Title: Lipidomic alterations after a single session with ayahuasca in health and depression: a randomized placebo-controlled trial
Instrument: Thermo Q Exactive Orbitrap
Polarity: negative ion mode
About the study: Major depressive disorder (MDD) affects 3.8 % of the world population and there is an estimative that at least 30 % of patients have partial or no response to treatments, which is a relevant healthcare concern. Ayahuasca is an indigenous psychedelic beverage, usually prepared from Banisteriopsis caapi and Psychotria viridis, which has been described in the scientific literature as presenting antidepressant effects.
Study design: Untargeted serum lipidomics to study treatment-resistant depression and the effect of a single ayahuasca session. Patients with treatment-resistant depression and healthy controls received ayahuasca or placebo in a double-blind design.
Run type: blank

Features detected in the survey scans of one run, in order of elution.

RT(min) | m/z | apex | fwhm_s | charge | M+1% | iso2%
3.36 | 209.934 | 2.4e5 | 154 | - | - | -
3.36 | 216.989 | 2.1e5 | 44 | - | - | -
3.36 | 203.991 | 1.9e5 | 44 | - | - | -
3.36 | 270.898 | 1.4e5 | 124 | - | - | -
3.36 | 543.284 | 1.1e5 | 52 | - | - | -
3.36 | 194.928 | 1.0e5 | 12 | - | - | -
3.36 | 217.020 | 9.5e4 | 18 | - | - | -
3.36 | 238.996 | 9.5e4 | 30 | - | - | -
3.37 | 361.011 | 2.8e5 | 24 | - | - | -
3.37 | 400.998 | 2.7e5 | 22 | - | - | -
3.37 | 538.998 | 2.0e5 | 26 | - | - | -
3.37 | 382.012 | 1.5e5 | 41 | - | - | -
3.37 | 301.002 | 7.1e4 | 14 | - | - | -
3.39 | 217.012 | 3.8e5 | 32 | - | - | -
3.39 | 224.993 | 1.6e5 | 26 | - | - | -
3.39 | 336.893 | 1.6e5 | 72 | - | - | -
3.39 | 186.113 | 9.7e4 | 54 | - | - | -
3.39 | 188.972 | 8.0e4 | 56 | - | - | -
3.39 | 345.155 | 7.9e4 | 35 | - | - | -
3.39 | 231.087 | 7.7e4 | 90 | - | - | -
3.40 | 256.946 | 4.3e5 | 24 | - | - | -
3.40 | 287.911 | 3.9e5 | 174 | - | - | -
3.40 | 343.037 | 3.1e5 | 17 | 1 | 32 | 38
3.40 | 157.035 | 1.3e5 | 20 | - | - | -
3.40 | 316.913 | 8.3e4 | 7 | - | - | -
3.40 | 125.043 | 8.2e4 | 7 | - | - | -
3.40 | 492.962 | 8.2e4 | 35 | - | - | -
3.40 | 309.032 | 7.9e4 | 17 | - | - | -
3.40 | 189.979 | 7.8e4 | 41 | - | - | -
3.41 | 255.949 | 4.0e5 | 28 | - | - | -
3.41 | 174.992 | 3.6e5 | 48 | - | - | -
3.41 | 203.983 | 2.3e5 | 32 | - | - | -
3.41 | 217.017 | 2.2e5 | 42 | - | - | -
3.41 | 412.874 | 1.6e5 | 73 | - | - | -
3.41 | 216.985 | 1.2e5 | 6 | - | - | -
3.41 | 222.976 | 1.2e5 | 20 | - | - | -
3.41 | 257.103 | 1.1e5 | 15 | - | - | -
3.41 | 490.873 | 1.0e5 | 50 | - | - | -
3.41 | 227.129 | 9.1e4 | 192 | - | - | -
3.41 | 225.113 | 8.7e4 | 17 | - | - | -
3.41 | 333.155 | 7.9e4 | 5 | - | - | -
3.41 | 425.040 | 7.5e4 | 8 | - | - | -
3.42 | 441.018 | 3.2e5 | 15 | 1 | 37 | -
3.42 | 379.004 | 3.1e5 | 14 | - | - | -
3.42 | 365.031 | 2.0e5 | 27 | - | - | -
3.42 | 314.980 | 1.9e5 | 45 | - | - | -
3.42 | 517.003 | 1.8e5 | 21 | - | - | -
3.42 | 380.005 | 1.3e5 | 10 | - | - | -
3.42 | 426.853 | 9.1e4 | 25 | - | - | -
3.42 | 472.917 | 8.5e4 | 32 | - | - | -
3.42 | 206.980 | 7.6e4 | 31 | - | - | -
3.42 | 351.220 | 7.2e4 | 5 | - | - | -
3.44 | 344.999 | 2.3e5 | 20 | - | - | -
3.44 | 204.026 | 2.3e5 | 20 | - | - | -
3.44 | 392.893 | 1.2e5 | 15 | - | - | -
3.44 | 279.039 | 9.0e4 | 20 | - | - | -
3.44 | 510.918 | 8.2e4 | 17 | - | - | -
3.44 | 412.937 | 8.1e4 | 9 | - | - | -
3.45 | 156.998 | 3.2e5 | 273 | - | - | -
3.45 | 269.013 | 2.0e5 | 20 | - | - | -
3.45 | 216.919 | 2.0e5 | 4 | - | - | -
3.45 | 176.981 | 1.6e5 | 25 | - | - | -
3.45 | 442.979 | 1.3e5 | 34 | - | - | -
3.45 | 159.015 | 1.3e5 | 11 | - | - | -
3.45 | 194.982 | 1.1e5 | 23 | - | - | -
3.45 | 568.948 | 1.1e5 | 37 | - | - | -
3.45 | 169.017 | 8.0e4 | 7 | - | - | -
3.45 | 353.929 | 7.5e4 | 8 | - | - | -
3.46 | 318.995 | 4.0e5 | 25 | 1 | 20 | -
3.46 | 476.984 | 2.7e5 | 13 | 1 | 35 | -
3.46 | 190.894 | 1.8e5 | 105 | - | - | -
3.46 | 336.952 | 1.7e5 | 27 | - | - | -
3.46 | 434.932 | 1.3e5 | 39 | - | - | -
3.46 | 221.999 | 1.3e5 | 21 | - | - | -
3.46 | 178.978 | 1.0e5 | 16 | - | - | -
3.46 | 550.840 | 8.3e4 | 20 | - | - | -
3.46 | 349.875 | 8.3e4 | 14 | - | - | -
3.47 | 366.886 | 3.9e5 | 162 | - | - | -
3.47 | 285.026 | 3.2e5 | 27 | - | - | -
3.47 | 290.906 | 1.1e5 | 140 | - | - | -
3.47 | 599.006 | 1.0e5 | 14 | - | - | -
3.47 | 216.985 | 9.8e4 | 10 | - | - | -
3.47 | 142.012 | 8.6e4 | 81 | - | - | -
3.47 | 519.279 | 7.9e4 | 33 | - | - | -
3.47 | 184.010 | 7.9e4 | 10 | - | - | -
3.47 | 523.020 | 7.7e4 | 15 | - | - | -
3.48 | 360.977 | 3.2e5 | 43 | - | - | -
3.48 | 314.916 | 2.5e5 | 31 | 1 | 34 | -
3.48 | 217.089 | 2.1e5 | 9 | - | - | -
3.48 | 188.005 | 1.0e5 | 14 | - | - | -
3.48 | 259.119 | 7.2e4 | 18 | - | - | -
3.50 | 330.893 | 2.9e5 | 39 | - | - | -
3.50 | 201.035 | 1.4e5 | 5 | - | - | -
3.50 | 172.106 | 6.8e4 | 24 | - | - | -
3.51 | 131.061 | 8.0e4 | 12 | - | - | -
3.51 | 329.160 | 7.1e4 | 14 | - | - | -
3.51 | 220.011 | 7.0e4 | 8 | - | - | -
3.51 | 243.160 | 6.6e4 | 16 | - | - | -
3.52 | 289.908 | 1.9e5 | 128 | - | - | -
3.52 | 216.915 | 1.3e5 | 11 | - | - | -
3.52 | 122.025 | 7.4e4 | 20 | - | - | -
3.52 | 274.962 | 7.2e4 | 53 | - | - | -
3.52 | 493.338 | 6.9e4 | 21 | - | - | -
3.52 | 255.124 | 6.7e4 | 29 | - | - | -
3.53 | 373.897 | 3.5e5 | 106 | - | - | -
3.53 | 125.900 | 1.2e5 | 18 | - | - | -
3.53 | 418.954 | 7.2e4 | 13 | - | - | -
3.54 | 295.920 | 2.8e5 | 120 | - | - | -
3.56 | 393.904 | 2.1e5 | 153 | - | - | -
3.56 | 378.985 | 1.3e5 | 34 | - | - | -
3.56 | 212.928 | 9.9e4 | 24 | - | - | -
3.56 | 327.181 | 8.6e4 | 26 | - | - | -
3.56 | 315.935 | 6.6e4 | 11 | - | - | -
3.57 | 471.882 | 9.9e4 | 43 | - | - | -
3.57 | 114.936 | 8.0e4 | 64 | - | - | -
3.57 | 259.118 | 7.0e4 | 5 | - | - | -
3.58 | 264.946 | 2.2e5 | 63 | - | - | -
3.58 | 529.852 | 6.7e4 | 15 | - | - | -
3.58 | 319.996 | 6.6e4 | 7 | - | - | -
3.59 | 251.148 | 7.1e4 | 7 | - | - | -
3.60 | 348.875 | 2.6e5 | 96 | - | - | -
3.60 | 217.088 | 1.8e5 | 9 | - | - | -
3.60 | 257.140 | 1.1e5 | 44 | - | - | -
3.60 | 468.836 | 8.7e4 | 45 | - | - | -
3.60 | 127.897 | 8.3e4 | 57 | - | - | -
3.60 | 494.828 | 7.9e4 | 9 | - | - | -
3.62 | 146.972 | 1.1e5 | 6 | - | - | -
3.62 | 145.087 | 7.0e4 | 23 | - | - | -
3.63 | 442.866 | 1.9e5 | 91 | - | - | -
3.63 | 219.999 | 1.1e5 | 31 | - | - | -
3.64 | 414.872 | 1.1e5 | 92 | - | - | -
3.64 | 211.931 | 1.0e5 | 103 | - | - | -
3.64 | 358.951 | 9.7e4 | 29 | - | - | -
3.64 | 258.916 | 9.1e4 | 49 | - | - | -
3.64 | 303.182 | 7.7e4 | 7 | - | - | -
3.64 | 271.925 | 7.4e4 | 20 | - | - | -
3.64 | 361.187 | 6.9e4 | 23 | - | - | -
3.65 | 216.918 | 1.6e5 | 7 | - | - | -
3.65 | 146.960 | 1.4e5 | 6 | - | - | -
3.65 | 215.165 | 6.5e4 | 7 | - | - | -
3.67 | 140.972 | 1.1e5 | 7 | - | - | -
3.67 | 410.162 | 7.3e4 | 7 | - | - | -
3.67 | 353.929 | 6.5e4 | 12 | - | - | -
3.68 | 406.936 | 1.1e5 | 59 | - | - | -
3.68 | 417.322 | 9.6e4 | 118 | - | - | -
3.68 | 367.886 | 8.3e4 | 81 | - | - | -
3.68 | 245.103 | 6.6e4 | 14 | - | - | -
3.70 | 451.875 | 1.6e5 | 75 | - | - | -
3.71 | 309.032 | 8.7e4 | 10 | - | - | -
3.71 | 225.113 | 7.5e4 | 7 | - | - | -
3.71 | 357.974 | 7.3e4 | 5 | - | - | -
3.71 | 259.119 | 7.0e4 | 4 | - | - | -
3.73 | 141.011 | 2.6e5 | 24 | - | - | -
3.73 | 448.846 | 1.2e5 | 44 | - | - | -
3.73 | 125.900 | 1.1e5 | 13 | - | - | -
3.73 | 113.061 | 8.1e4 | 25 | - | - | -
3.73 | 229.108 | 7.8e4 | 20 | - | - | -
3.73 | 142.012 | 6.9e4 | 15 | - | - | -
3.73 | 331.176 | 6.7e4 | 15 | - | - | -
3.74 | 365.888 | 1.8e5 | 113 | - | - | -
3.74 | 470.885 | 1.2e5 | 35 | - | - | -
3.74 | 214.833 | 6.6e4 | 4 | - | - | -
3.75 | 146.971 | 1.5e5 | 7 | - | - | -
3.75 | 140.973 | 1.2e5 | 7 | - | - | -
3.75 | 271.119 | 8.5e4 | 47 | - | - | -
3.75 | 452.873 | 8.2e4 | 87 | - | - | -
3.75 | 175.097 | 7.6e4 | 36 | - | - | -
3.75 | 146.918 | 6.8e4 | 12 | - | - | -
3.75 | 173.045 | 6.5e4 | 11 | - | - | -
3.76 | 357.192 | 8.4e4 | 20 | - | - | -
3.76 | 183.005 | 6.8e4 | 10 | - | - | -
3.76 | 444.262 | 6.5e4 | 15 | - | - | -
3.77 | 444.863 | 9.1e4 | 86 | - | - | -
3.77 | 286.951 | 8.7e4 | 63 | - | - | -
3.77 | 543.298 | 7.9e4 | 5 | - | - | -
3.77 | 147.970 | 6.6e4 | 24 | - | - | -
3.80 | 299.150 | 8.8e4 | 48 | - | - | -
3.81 | 236.953 | 1.6e5 | 136 | - | - | -
3.84 | 131.061 | 6.6e4 | 10 | - | - | -
3.85 | 141.063 | 1.1e5 | 3 | - | - | -
3.85 | 229.044 | 8.0e4 | 56 | - | - | -
3.85 | 254.907 | 7.2e4 | 28 | - | - | -
3.85 | 387.202 | 6.9e4 | 20 | - | - | -
3.86 | 217.020 | 8.2e4 | 46 | - | - | -
3.87 | 146.972 | 1.4e5 | 8 | - | - | -
3.87 | 435.861 | 9.2e4 | 42 | - | - | -
3.87 | 521.236 | 6.8e4 | 9 | - | - | -
3.87 | 534.821 | 6.7e4 | 5 | - | - | -
3.87 | 251.148 | 6.5e4 | 14 | - | - | -
3.89 | 334.993 | 7.4e4 | 47 | - | - | -
3.90 | 125.900 | 1.3e5 | 14 | - | - | -
3.90 | 293.945 | 9.1e4 | 66 | - | - | -
3.91 | 351.221 | 1.7e5 | 11 | - | - | -
3.91 | 572.805 | 1.2e5 | 11 | - | - | -
3.91 | 547.862 | 1.1e5 | 52 | - | - | -
3.91 | 257.239 | 9.0e4 | 23 | - | - | -
3.92 | 512.838 | 9.1e4 | 68 | - | - | -
3.92 | 376.891 | 8.2e4 | 41 | - | - | -
3.92 | 225.113 | 7.6e4 | 13 | - | - | -
3.92 | 283.191 | 7.4e4 | 21 | - | - | -
3.92 | 472.917 | 7.4e4 | 19 | - | - | -
3.93 | 223.028 | 7.7e4 | 23 | - | - | -
3.93 | 141.026 | 6.4e4 | 18 | - | - | -
3.94 | 140.972 | 1.3e5 | 58 | - | - | -
3.94 | 413.221 | 7.8e4 | 6 | - | - | -
3.94 | 157.994 | 6.7e4 | 28 | - | - | -
3.96 | 216.919 | 1.4e5 | 26 | - | - | -
3.96 | 141.063 | 1.0e5 | 10 | - | - | -
3.96 | 127.076 | 9.1e4 | 50 | - | - | -
3.96 | 223.798 | 8.6e4 | 48 | - | - | -
3.96 | 169.936 | 8.0e4 | 4 | - | - | -
3.96 | 123.056 | 6.8e4 | 18 | - | - | -
3.97 | 431.835 | 7.8e4 | 26 | - | - | -
3.98 | 141.011 | 2.7e5 | 18 | - | - | -
3.98 | 467.313 | 2.5e5 | 7 | - | - | -
3.98 | 146.960 | 1.4e5 | 33 | - | - | -
3.98 | 255.124 | 6.7e4 | 19 | - | - | -
3.98 | 520.843 | 6.6e4 | 7 | - | - | -
3.99 | 410.162 | 9.5e4 | 37 | - | - | -
3.99 | 230.934 | 8.5e4 | 44 | - | - | -
3.99 | 145.087 | 7.8e4 | 60 | - | - | -
4.01 | 268.901 | 3.2e5 | 205 | - | - | -
4.01 | 327.180 | 8.3e4 | 22 | - | - | -
4.02 | 550.840 | 7.6e4 | 12 | - | - | -
4.02 | 426.852 | 6.6e4 | 14 | - | - | -
4.03 | 494.828 | 7.7e4 | 31 | - | - | -
4.04 | 146.919 | 7.8e4 | 20 | - | - | -
4.04 | 452.873 | 6.4e4 | 4 | - | - | -
4.05 | 161.045 | 8.1e4 | 55 | - | - | -
4.07 | 347.878 | 1.2e5 | 50 | - | - | -
4.07 | 149.061 | 8.1e4 | 33 | - | - | -
4.07 | 172.950 | 7.3e4 | 32 | - | - | -
4.07 | 445.243 | 7.1e4 | 7 | - | - | -
4.07 | 165.019 | 6.5e4 | 16 | - | - | -
4.09 | 183.005 | 8.7e4 | 71 | - | - | -
4.10 | 216.988 | 1.1e5 | 9 | - | - | -
4.10 | 358.951 | 9.8e4 | 7 | - | - | -
4.11 | 301.165 | 7.9e4 | 20 | - | - | -
4.13 | 364.928 | 1.6e5 | 17 | - | - | -
4.13 | 136.863 | 8.8e4 | 26 | - | - | -
4.13 | 274.879 | 7.4e4 | 23 | - | - | -
4.14 | 314.873 | 8.8e4 | 25 | - | - | -
4.14 | 251.148 | 8.1e4 | 8 | - | - | -
4.15 | 213.113 | 7.2e4 | 7 | - | - | -
4.15 | 436.858 | 7.1e4 | 14 | - | - | -
4.15 | 131.061 | 6.9e4 | 11 | - | - | -
4.16 | 318.037 | 1.3e5 | 18 | - | - | -
4.16 | 123.056 | 7.4e4 | 11 | - | - | -
4.17 | 125.900 | 1.2e5 | 16 | - | - | -
4.17 | 270.252 | 7.5e4 | 23 | - | - | -
4.19 | 259.119 | 6.5e4 | 12 | - | - | -
4.20 | 276.931 | 7.6e4 | 12 | - | - | -
4.20 | 283.191 | 6.7e4 | 9 | - | - | -
4.21 | 141.012 | 2.5e5 | 27 | - | - | -
4.21 | 140.986 | 1.0e5 | 124 | - | - | -
4.21 | 415.233 | 7.4e4 | 24 | - | - | -
4.22 | 248.080 | 1.1e5 | 43 | - | - | -
4.22 | 256.958 | 8.4e4 | 74 | - | - | -
4.22 | 240.945 | 8.2e4 | 18 | - | - | -
4.22 | 253.144 | 7.0e4 | 17 | - | - | -
4.24 | 116.080 | 9.1e4 | 72 | - | - | -
4.24 | 117.056 | 8.6e4 | 52 | - | - | -
4.24 | 229.144 | 7.0e4 | 18 | - | - | -
4.26 | 125.900 | 1.2e5 | 4 | - | - | -
4.27 | 146.972 | 1.5e5 | 29 | - | - | -
4.27 | 396.146 | 8.6e4 | 33 | - | - | -
4.28 | 217.086 | 1.2e5 | 16 | - | - | -
4.28 | 468.836 | 1.0e5 | 14 | - | - | -
4.28 | 169.017 | 8.1e4 | 38 | - | - | -
4.28 | 257.103 | 7.6e4 | 52 | - | - | -
4.28 | 219.999 | 7.5e4 | 84 | - | - | -
4.28 | 235.921 | 7.5e4 | 7 | - | - | -
4.30 | 271.228 | 1.0e5 | 15 | - | - | -
4.31 | 291.007 | 6.8e4 | 9 | - | - | -
4.33 | 140.973 | 1.1e5 | 4 | - | - | -
4.33 | 141.063 | 1.1e5 | 15 | - | - | -
4.33 | 217.090 | 1.1e5 | 8 | - | - | -
4.33 | 534.820 | 7.7e4 | 12 | - | - | -
4.34 | 331.176 | 7.3e4 | 7 | - | - | -
4.34 | 214.189 | 7.2e4 | 17 | - | - | -
4.34 | 381.033 | 6.7e4 | 15 | - | - | -
4.36 | 125.900 | 9.5e4 | 12 | - | - | -
4.36 | 301.077 | 6.9e4 | 17 | - | - | -
4.36 | 445.244 | 6.8e4 | 4 | - | - | -
4.36 | 378.985 | 6.7e4 | 19 | - | - | -
4.37 | 141.026 | 6.9e4 | 23 | - | - | -
4.38 | 550.839 | 7.5e4 | 23 | - | - | -
4.41 | 492.961 | 7.5e4 | 6 | - | - | -
4.41 | 173.045 | 7.3e4 | 50 | - | - | -
4.41 | 157.994 | 6.5e4 | 12 | - | - | -
4.42 | 141.011 | 2.6e5 | 31 | - | - | -
4.42 | 167.071 | 9.0e4 | 7 | - | - | -
4.42 | 654.808 | 7.5e4 | 6 | - | - | -
4.42 | 306.026 | 7.3e4 | 7 | - | - | -
4.42 | 396.876 | 6.8e4 | 9 | - | - | -
4.44 | 243.160 | 7.7e4 | 63 | - | - | -
4.44 | 136.936 | 7.2e4 | 7 | - | - | -
4.44 | 389.182 | 6.6e4 | 20 | - | - | -
4.44 | 300.912 | 6.6e4 | 23 | - | - | -
4.45 | 452.873 | 6.8e4 | 20 | - | - | -
4.48 | 327.254 | 8.0e4 | 6 | - | - | -
4.48 | 249.150 | 8.0e4 | 42 | - | - | -
4.48 | 213.113 | 6.9e4 | 7 | - | - | -
4.49 | 216.917 | 1.3e5 | 43 | - | - | -
4.49 | 147.970 | 6.7e4 | 37 | - | - | -
4.49 | 122.025 | 6.6e4 | 7 | - | - | -
4.50 | 146.972 | 1.5e5 | 19 | - | - | -
4.50 | 259.119 | 7.7e4 | 20 | - | - | -
4.51 | 293.945 | 7.7e4 | 6 | - | - | -
4.51 | 301.077 | 7.0e4 | 15 | - | - | -
4.51 | 331.176 | 6.7e4 | 7 | - | - | -
4.51 | 231.943 | 6.7e4 | 31 | - | - | -
4.51 | 172.106 | 6.5e4 | 10 | - | - | -
4.53 | 149.061 | 1.0e5 | 53 | - | - | -
4.53 | 230.934 | 9.7e4 | 18 | - | - | -
4.54 | 185.028 | 6.4e4 | 15 | - | - | -
4.55 | 229.045 | 7.6e4 | 6 | - | - | -
4.56 | 217.087 | 1.2e5 | 22 | - | - | -
4.56 | 163.040 | 9.4e4 | 112 | - | - | -
4.56 | 396.146 | 7.4e4 | 13 | - | - | -
4.56 | 387.202 | 7.2e4 | 27 | - | - | -
4.58 | 146.972 | 1.5e5 | 20 | - | - | -
4.58 | 448.846 | 8.7e4 | 9 | - | - | -
4.58 | 169.017 | 8.7e4 | 16 | - | - | -
4.59 | 490.873 | 9.9e4 | 44 | - | - | -
4.59 | 343.176 | 8.2e4 | 10 | - | - | -
4.60 | 216.920 | 1.1e5 | 7 | - | - | -
4.60 | 125.900 | 1.1e5 | 12 | - | - | -
4.60 | 168.030 | 9.2e4 | 33 | - | - | -
4.60 | 146.919 | 6.9e4 | 6 | - | - | -
4.61 | 136.863 | 7.4e4 | 10 | - | - | -
4.62 | 254.906 | 7.1e4 | 10 | - | - | -
4.62 | 229.108 | 6.5e4 | 7 | - | - | -
4.62 | 291.007 | 6.5e4 | 10 | - | - | -
4.64 | 376.891 | 7.4e4 | 9 | - | - | -
4.65 | 146.960 | 1.5e5 | 5 | - | - | -
4.65 | 259.119 | 8.4e4 | 12 | - | - | -
4.65 | 156.951 | 8.0e4 | 25 | - | - | -
4.66 | 375.202 | 7.4e4 | 34 | - | - | -
4.67 | 496.313 | 6.6e4 | 14 | - | - | -
4.69 | 375.275 | 1.5e5 | 6 | - | - | -
4.69 | 117.056 | 8.1e4 | 4 | - | - | -
4.69 | 240.945 | 6.4e4 | 13 | - | - | -
4.70 | 141.011 | 3.0e5 | 14 | - | - | -
4.71 | 332.884 | 1.1e5 | 63 | - | - | -
4.71 | 300.081 | 8.7e4 | 7 | - | - | -
4.71 | 358.951 | 7.3e4 | 5 | - | - | -
4.71 | 245.103 | 7.2e4 | 27 | - | - | -
4.71 | 313.238 | 6.4e4 | 10 | - | - | -
4.72 | 221.066 | 9.9e4 | 92 | - | - | -
4.72 | 283.191 | 6.8e4 | 7 | - | - | -
4.73 | 345.155 | 7.4e4 | 30 | - | - | -
4.73 | 183.033 | 7.3e4 | 7 | - | - | -
4.73 | 534.821 | 6.9e4 | 18 | - | - | -
4.75 | 141.061 | 1.4e5 | 40 | - | - | -
4.75 | 155.108 | 9.5e4 | 72 | - | - | -
4.75 | 229.144 | 7.8e4 | 34 | - | - | -
4.75 | 231.943 | 7.0e4 | 8 | - | - | -
4.75 | 169.123 | 6.7e4 | 22 | - | - | -
4.75 | 213.114 | 6.7e4 | 12 | - | - | -
4.76 | 375.166 | 7.3e4 | 34 | - | - | -
4.76 | 297.280 | 6.7e4 | 16 | - | - | -
4.77 | 141.011 | 2.7e5 | 16 | - | - | -
4.77 | 403.197 | 6.5e4 | 28 | - | - | -
4.78 | 457.998 | 7.6e4 | 10 | - | - | -
4.80 | 130.992 | 1.7e5 | 118 | - | - | -
4.80 | 146.972 | 1.5e5 | 10 | - | - | -
4.80 | 378.985 | 8.8e4 | 32 | - | - | -
4.80 | 597.217 | 7.9e4 | 9 | - | - | -
4.80 | 127.076 | 7.7e4 | 28 | - | - | -
4.80 | 445.243 | 7.3e4 | 7 | - | - | -
4.80 | 367.885 | 7.0e4 | 11 | - | - | -
4.81 | 333.155 | 7.0e4 | 5 | - | - | -
4.81 | 343.176 | 6.6e4 | 22 | - | - | -
4.83 | 391.316 | 7.1e4 | 21 | - | - | -
4.83 | 306.026 | 6.9e4 | 6 | - | - | -
4.84 | 431.228 | 7.7e4 | 31 | - | - | -
4.84 | 251.148 | 7.0e4 | 37 | - | - | -
4.86 | 147.013 | 8.4e4 | 140 | - | - | -
4.86 | 171.066 | 7.4e4 | 32 | - | - | -
4.87 | 131.061 | 7.1e4 | 33 | - | - | -
4.87 | 469.311 | 6.7e4 | 10 | - | - | -
4.88 | 206.980 | 8.3e4 | 7 | - | - | -
4.88 | 512.838 | 7.4e4 | 12 | - | - | -
4.88 | 448.846 | 6.9e4 | 16 | - | - | -
4.89 | 146.972 | 1.5e5 | 3 | - | - | -
4.89 | 230.028 | 8.7e4 | 59 | - | - | -
4.89 | 189.007 | 7.7e4 | 14 | - | - | -
4.89 | 291.007 | 6.7e4 | 12 | - | - | -
4.91 | 327.180 | 1.0e5 | 62 | - | - | -
4.91 | 187.134 | 8.7e4 | 74 | - | - | -
4.91 | 225.113 | 8.3e4 | 36 | - | - | -
4.91 | 396.876 | 6.6e4 | 5 | - | - | -
4.92 | 197.963 | 1.9e5 | 75 | - | - | -
4.92 | 211.931 | 8.6e4 | 13 | - | - | -
4.92 | 357.192 | 8.4e4 | 48 | - | - | -
4.92 | 227.092 | 7.5e4 | 13 | - | - | -
4.92 | 243.160 | 6.8e4 | 5 | - | - | -
4.92 | 137.061 | 6.7e4 | 16 | - | - | -
4.93 | 147.963 | 1.9e5 | 272 | - | - | -
